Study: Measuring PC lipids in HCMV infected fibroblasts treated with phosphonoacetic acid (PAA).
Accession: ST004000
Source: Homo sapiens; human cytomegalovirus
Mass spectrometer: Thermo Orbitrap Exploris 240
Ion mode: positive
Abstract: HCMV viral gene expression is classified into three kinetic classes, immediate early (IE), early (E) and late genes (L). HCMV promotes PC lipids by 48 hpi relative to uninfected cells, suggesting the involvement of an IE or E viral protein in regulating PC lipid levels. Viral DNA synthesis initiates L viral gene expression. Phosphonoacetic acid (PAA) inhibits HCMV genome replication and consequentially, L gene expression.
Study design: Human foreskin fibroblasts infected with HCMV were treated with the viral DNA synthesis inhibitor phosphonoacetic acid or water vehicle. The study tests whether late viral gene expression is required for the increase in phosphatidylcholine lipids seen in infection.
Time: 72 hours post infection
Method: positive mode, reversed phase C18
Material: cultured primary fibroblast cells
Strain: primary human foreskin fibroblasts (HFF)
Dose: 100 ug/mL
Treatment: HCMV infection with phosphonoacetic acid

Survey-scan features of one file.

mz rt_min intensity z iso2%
1014.2769 1.58 8.6e4 - -
1307.1042 1.58 8.0e4 - -
428.6995 1.58 8.0e4 - -
1292.2378 1.58 6.9e4 - -
950.8833 1.58 6.4e4 - -
756.6296 1.58 6.2e4 - -
782.4423 1.60 4.4e5 1 84
777.4870 1.60 3.7e5 - -
757.6655 1.60 3.7e5 - -
755.6685 1.60 3.5e5 - -
254.8237 1.60 2.3e5 - -
372.7380 1.60 2.1e5 - -
786.4366 1.60 1.9e5 - -
490.6522 1.60 1.9e5 - -
1310.0610 1.60 1.8e5 - -
768.5376 1.60 1.7e5 - -
374.7350 1.60 1.7e5 - -
898.3599 1.60 1.7e5 - -
492.6491 1.60 1.5e5 - -
1290.2395 1.60 1.5e5 - -
956.3182 1.60 1.5e5 - -
1295.1961 1.60 1.4e5 - -
1293.1980 1.60 1.4e5 - -
336.1095 1.60 1.3e5 - -
896.3629 1.60 1.2e5 - -
1283.2881 1.60 1.1e5 - -
1291.2018 1.60 1.0e5 - -
606.5695 1.60 9.6e4 - -
664.5280 1.60 8.8e4 - -
773.5673 1.60 8.8e4 - -
283.1751 1.60 6.9e4 - -
779.4840 1.61 3.0e5 - -
756.7042 1.61 1.3e5 - -
312.7823 1.61 8.9e4 - -
1016.2738 1.61 8.7e4 - -
836.4072 1.61 7.2e4 - -
904.3504 1.61 6.3e4 - -
1271.3797 1.61 6.1e4 - -
367.1323 1.63 1.6e5 - -
773.4929 1.63 1.4e5 - -
1304.0703 1.63 1.2e5 - -
962.3089 1.63 9.3e4 - -
783.4777 1.63 9.1e4 - -
1278.3317 1.63 8.5e4 - -
316.7764 1.63 7.8e4 - -
793.4606 1.63 6.2e4 - -
215.1253 1.65 1.2e5 - -
1312.0591 1.65 1.2e5 - -
1281.2903 1.65 1.2e5 - -
722.4870 1.65 7.2e4 - -
442.9614 1.65 6.0e4 - -
273.1672 1.66 2.8e5 1 -
763.5822 1.66 1.7e5 - -
356.2796 1.66 9.1e4 - -
376.7322 1.66 8.0e4 - -
267.0326 1.66 6.9e4 - -
781.4811 1.68 1.7e5 - -
798.4165 1.68 9.6e4 - -
233.0785 1.68 9.0e4 - -
566.0874 1.68 8.7e4 - -
414.0369 1.68 7.9e4 - -
790.5023 1.68 7.3e4 - -
788.5053 1.68 7.0e4 - -
781.5532 1.68 6.1e4 - -
368.0858 1.68 6.0e4 - -
320.2947 1.70 1.7e5 - -
314.7793 1.70 1.4e5 - -
414.2697 1.70 1.1e5 - -
666.5253 1.70 8.2e4 - -
604.5724 1.70 7.1e4 - -
1314.0560 1.70 6.1e4 - -
800.4134 1.71 8.7e4 - -
783.5501 1.71 8.5e4 - -
520.0455 1.71 7.4e4 - -
315.1778 1.71 7.4e4 - -
331.2091 1.71 7.0e4 - -
226.1801 1.73 1.6e5 - -
534.0611 1.73 1.4e5 - -
550.6078 1.73 1.2e5 - -
295.0639 1.73 1.2e5 - -
546.6137 1.73 8.8e4 - -
766.5402 1.73 6.8e4 - -
640.0697 1.78 7.9e4 1 -
348.3261 1.79 1.9e5 - -
241.1047 1.79 7.3e4 - -
796.4198 1.79 6.1e4 - -
307.1539 1.81 8.3e4 - -
452.1798 1.82 1.0e5 - -
251.1853 1.82 1.0e5 - -
243.1203 1.82 6.8e4 - -
207.1016 1.84 7.1e4 - -
456.9770 1.86 8.6e4 - -
261.1097 1.87 9.5e4 - -
323.0952 1.92 7.8e4 - -
274.2739 1.94 1.2e5 - -
227.0402 1.95 4.9e5 - -
277.1797 1.95 2.8e5 1 -
499.0240 1.95 2.4e5 1 -
411.0261 1.95 1.9e5 - -
275.0068 1.95 1.8e5 - -
221.1172 1.95 1.4e5 - -
548.0767 1.95 1.4e5 - -
456.0838 1.95 1.4e5 1 -
474.0943 1.95 1.1e5 - -
424.9508 1.95 1.1e5 - -
200.0084 1.95 1.1e5 - -
470.0996 1.95 1.0e5 - -
428.0526 1.95 9.0e4 - -
401.0724 1.95 8.9e4 - -
214.0896 1.95 7.0e4 - -
743.7602 1.95 6.8e4 - -
304.9267 1.95 6.5e4 - -
245.0507 1.97 6.8e5 - -
393.0156 1.97 4.6e5 - -
203.0038 1.97 4.3e5 - -
502.1257 1.97 3.3e5 1 -
364.9842 1.97 3.2e5 1 16
246.9756 1.97 2.7e5 - -
225.1961 1.97 2.6e5 - -
450.1369 1.97 2.4e5 1 -
232.0344 1.97 1.8e5 - -
513.0395 1.97 1.8e5 1 -
594.1186 1.97 1.7e5 - -
654.0855 1.97 1.4e5 - -
321.0299 1.97 1.4e5 - -
580.1029 1.97 1.3e5 - -
442.3375 1.97 1.3e5 - -
327.0080 1.97 1.2e5 - -
295.1903 1.97 1.1e5 - -
618.1550 1.97 8.4e4 - -
626.0544 1.97 8.2e4 - -
289.0225 1.97 7.4e4 - -
426.0422 1.97 7.1e4 - -
349.3294 1.97 6.6e4 - -
422.2901 1.97 6.6e4 - -
277.1432 1.97 6.5e4 - -
382.9948 1.97 6.4e4 - -
332.9580 1.99 3.1e5 1 20
407.0312 1.99 2.8e5 1 -
350.9685 1.99 2.6e5 - -
336.9529 1.99 1.8e5 1 21
335.1852 1.99 1.5e5 - -
218.0189 1.99 1.5e5 - -
307.0144 1.99 1.1e5 - -
397.0105 1.99 1.1e5 - -
438.9665 1.99 1.0e5 - -
380.9966 1.99 9.7e4 - -
201.0057 1.99 9.1e4 - -
246.0501 1.99 7.8e4 - -
746.0783 1.99 7.6e4 - -
265.1798 1.99 7.3e4 - -
656.0834 1.99 7.1e4 - -
452.9823 1.99 7.1e4 - -
290.2690 1.99 6.5e4 - -
276.9861 2.00 5.5e5 - -
378.9999 2.00 4.5e5 - -
576.1079 2.00 1.6e5 - -
760.0941 2.00 1.3e5 - -
866.1030 2.00 8.9e4 - -
908.2582 2.00 8.2e4 - -
410.9353 2.00 7.3e4 - -
382.1016 2.00 6.7e4 - -
348.9705 2.00 6.2e4 - -
544.9751 2.00 6.1e4 - -
262.9705 2.02 3.4e5 - -
622.1498 2.02 2.5e5 1 -
425.0417 2.02 2.4e5 - -
396.1172 2.02 2.1e5 1 -
485.0084 2.02 1.8e5 1 23
682.1166 2.02 1.6e5 - -
214.0240 2.02 1.5e5 - -
558.1881 2.02 1.4e5 - -
233.0319 2.02 1.4e5 - -
470.9927 2.02 1.4e5 1 -
438.1641 2.02 1.3e5 - -
329.0052 2.02 1.2e5 - -
433.3311 2.02 1.1e5 - -
442.0683 2.02 1.1e5 - -
686.1120 2.02 9.4e4 - -
277.9857 2.02 9.2e4 - -
292.9987 2.02 9.1e4 - -
632.1706 2.02 7.1e4 - -
347.9732 2.02 6.6e4 - -
311.1852 2.02 6.6e4 - -
301.1133 2.02 6.6e4 - -
243.0758 2.02 6.5e4 - -
500.3793 2.03 3.2e5 1 -
260.9912 2.03 3.0e5 - -
306.0164 2.03 1.9e5 - -
451.3611 2.03 1.3e5 - -
201.0245 2.03 9.2e4 - -
393.2907 2.03 8.9e4 - -
363.2167 2.03 8.8e4 - -
228.1958 2.03 8.3e4 - -
655.0860 2.03 7.3e4 - -
209.1536 2.03 7.1e4 - -
366.7210 2.03 7.1e4 - -
235.1329 2.03 6.7e4 - -
789.1265 2.03 6.2e4 - -
484.6351 2.03 6.1e4 - -
424.1485 2.05 2.7e5 - -
248.9549 2.05 1.9e5 - -
320.0323 2.05 1.9e5 - -
292.0011 2.05 1.7e5 - -
212.2009 2.05 1.3e5 - -
435.3217 2.05 1.1e5 - -
244.9963 2.05 1.1e5 - -
595.1194 2.05 7.6e4 - -
263.9699 2.05 7.4e4 - -
232.0387 2.05 6.5e4 - -
806.1357 2.05 6.4e4 - -
470.3319 2.05 6.4e4 - -
608.1343 2.07 3.2e5 1 -
562.0925 2.07 2.0e5 1 -
668.1011 2.07 1.7e5 - -
488.1101 2.07 1.6e5 1 -
377.0925 2.07 1.3e5 - -
774.1099 2.07 1.1e5 - -
259.0663 2.07 1.1e5 - -
278.9830 2.07 7.8e4 - -
577.1086 2.07 7.0e4 - -
558.4210 2.08 5.9e5 1 -
466.1953 2.08 2.4e5 - -
232.9600 2.08 2.1e5 - -
480.2109 2.08 2.0e5 - -
544.1726 2.08 1.6e5 1 -
230.9807 2.08 1.5e5 - -
216.9650 2.08 1.5e5 - -
728.1588 2.08 1.3e5 - -
380.0000 2.08 1.1e5 - -
604.1393 2.08 1.1e5 - -
274.1415 2.08 7.7e4 - -
403.2325 2.08 6.5e4 - -
272.9912 2.08 6.5e4 - -
426.6764 2.08 6.1e4 - -
346.9736 2.10 2.8e5 - -
493.4080 2.10 2.2e5 - -
692.2281 2.10 1.3e5 - -
494.2267 2.10 1.2e5 - -
700.1274 2.10 1.2e5 - -
322.9372 2.10 1.0e5 - -
394.0158 2.10 1.0e5 - -
664.1969 2.10 1.0e5 - -
441.0540 2.10 6.6e4 - -
351.9682 2.10 6.5e4 - -
453.0729 2.11 2.6e5 - -
465.3767 2.11 7.9e4 - -
425.1493 2.11 7.1e4 - -
679.2136 2.11 6.6e4 - -
738.1800 2.11 6.3e4 - -
729.1596 2.13 1.0e5 1 -
788.1259 2.13 1.0e5 - -
610.1324 2.13 7.2e4 - -
439.0573 2.15 2.6e5 1 -
376.0960 2.15 1.6e5 - -
527.0553 2.15 1.2e5 - -
508.2423 2.15 9.1e4 - -
251.1641 2.15 8.0e4 - -
617.4662 2.16 2.1e5 1 -
415.2113 2.16 1.1e5 - -
308.7623 2.16 6.6e4 - -
435.0624 2.18 1.1e5 - -
528.3740 2.18 7.3e4 - -
669.1017 2.18 6.4e4 - -
600.2352 2.19 1.6e5 - -
484.1152 2.19 9.7e4 - -
449.0779 2.19 8.4e4 - -
683.1176 2.19 7.8e4 - -
291.1955 2.19 6.6e4 - -
616.4629 2.21 5.6e5 - -
209.1900 2.21 3.7e5 1 -
530.1569 2.21 3.1e5 1 22
421.0468 2.21 1.7e5 - -
572.2039 2.21 1.7e5 - -
714.1429 2.21 1.4e5 1 -
614.2509 2.21 1.0e5 - -
752.1950 2.21 9.8e4 - -
454.0733 2.21 7.6e4 - -
784.2217 2.21 7.1e4 - -
208.2059 2.21 6.3e4 - -
586.2196 2.23 1.5e5 - -
542.5934 2.23 7.3e4 - -
481.1043 2.24 1.6e5 - -
678.2125 2.24 1.4e5 - -
646.1867 2.24 7.4e4 - -
601.2364 2.24 6.4e4 - -
389.1115 2.26 1.2e5 - -
590.1237 2.26 1.1e5 - -
367.2380 2.26 7.6e4 - -
541.0708 2.26 7.2e4 - -
410.1328 2.29 1.7e5 - -
307.2478 2.34 8.2e4 - -
253.1798 2.34 7.8e4 - -
674.5049 2.36 3.1e5 - -
516.1412 2.42 2.0e5 1 -
650.1812 2.42 9.3e4 - -
258.1466 2.42 6.1e4 - -
636.1655 2.44 2.3e5 1 -
467.0886 2.44 1.3e5 - -
272.1069 2.44 7.3e4 - -
696.1324 2.44 7.1e4 1 -
616.1765 2.52 9.4e4 - -
706.2439 2.52 8.6e4 - -
324.1937 2.52 8.6e4 - -
403.1270 2.53 1.6e5 1 13
675.5083 2.53 1.3e5 - -
720.2595 2.53 9.2e4 1 -
211.1693 2.53 6.4e4 - -
732.5467 2.61 1.8e5 - -
225.0429 2.63 7.0e4 - -
742.1740 2.68 8.2e4 - -
350.9824 2.71 6.9e4 - -
733.5502 2.74 8.6e4 - -
223.0637 2.77 1.8e5 - -
508.2422 2.79 6.8e4 - -
389.1115 2.86 4.0e5 1 -
558.1883 2.86 1.3e5 - -
438.1641 2.92 1.2e5 - -
790.5887 3.02 9.2e4 - -
333.3345 3.05 2.8e5 - -
628.2666 3.05 9.3e4 1 -
614.2510 3.05 7.0e4 1 -
401.3415 3.07 8.0e4 - -
284.2947 3.08 3.5e5 1 -
544.1726 3.08 1.5e5 1 -
338.3418 3.08 1.4e5 1 -
467.8368 3.08 1.3e5 - -
366.3730 3.08 9.4e4 - -
453.7847 3.08 9.0e4 - -
663.4537 3.08 7.5e4 - -
379.0136 3.10 8.1e4 - -
345.1849 3.13 1.1e5 - -
708.4891 3.13 1.0e5 - -
267.1719 3.15 8.2e4 - -
664.4628 3.18 1.0e5 1 -
664.1969 3.19 9.8e4 1 -
471.7956 3.21 6.7e5 - -
467.8370 3.21 6.7e5 - -
453.7849 3.21 6.1e5 - -
470.8116 3.21 5.6e5 - -
439.8058 3.21 4.7e5 - -
511.8472 3.21 3.6e5 - -
453.8578 3.21 3.4e5 - -
481.8890 3.21 3.2e5 - -
408.7874 3.21 2.7e5 - -
350.9825 3.21 2.2e5 - -
503.8220 3.21 1.7e5 - -
531.8529 3.21 1.6e5 - -
379.0138 3.21 1.5e5 - -
363.7897 3.21 1.4e5 - -
573.9001 3.21 1.3e5 - -
451.7896 3.21 1.1e5 - -
521.7720 3.21 9.0e4 - -
322.9511 3.21 7.9e4 - -
620.4366 3.23 1.1e5 1 -
399.2507 3.26 1.6e5 - -
282.2791 3.26 1.4e5 - -
576.4104 3.28 8.5e4 - -
300.2896 3.29 7.8e4 - -
532.3842 3.34 8.1e4 1 -
468.3084 3.36 1.4e5 - -
650.1812 3.37 7.8e4 - -
350.9824 3.41 1.1e5 - -
379.0136 3.41 9.0e4 - -
247.2267 3.49 1.4e5 - -
403.1271 3.49 6.2e4 - -
513.8425 3.57 2.4e5 - -
485.8113 3.57 1.2e5 - -
350.9824 3.57 8.0e4 - -
453.7849 3.57 7.0e4 - -
470.8115 3.58 6.3e4 - -
217.0194 3.62 7.5e4 - -
350.9824 3.71 6.0e5 - -
379.0138 3.71 4.5e5 - -
330.8448 3.71 8.3e4 - -
513.8424 3.88 6.2e5 - -
485.8112 3.88 3.1e5 - -
467.8370 3.88 1.8e5 - -
453.7850 3.88 1.7e5 - -
471.7958 3.88 1.7e5 - -
350.9822 3.88 1.6e5 - -
379.0137 3.88 1.1e5 - -
481.8891 3.88 7.9e4 - -
513.8425 4.02 1.3e5 - -
350.9823 4.02 8.1e4 - -
389.1115 4.05 2.4e5 - -
441.3338 4.05 1.7e5 - -
466.1953 4.05 9.4e4 - -
494.3240 4.12 4.2e5 1 -
417.1427 4.12 1.1e5 - -
482.3240 4.15 6.2e4 - -
572.2039 4.23 1.9e5 - -
656.2977 4.23 7.8e4 - -
642.2822 4.23 7.1e4 - -
467.8368 4.25 1.9e5 - -
485.8109 4.25 1.6e5 - -
526.2927 4.28 2.1e5 1 -
573.2052 4.28 8.2e4 1 -
537.3449 4.28 7.6e4 - -
544.3396 4.29 3.1e5 1 -
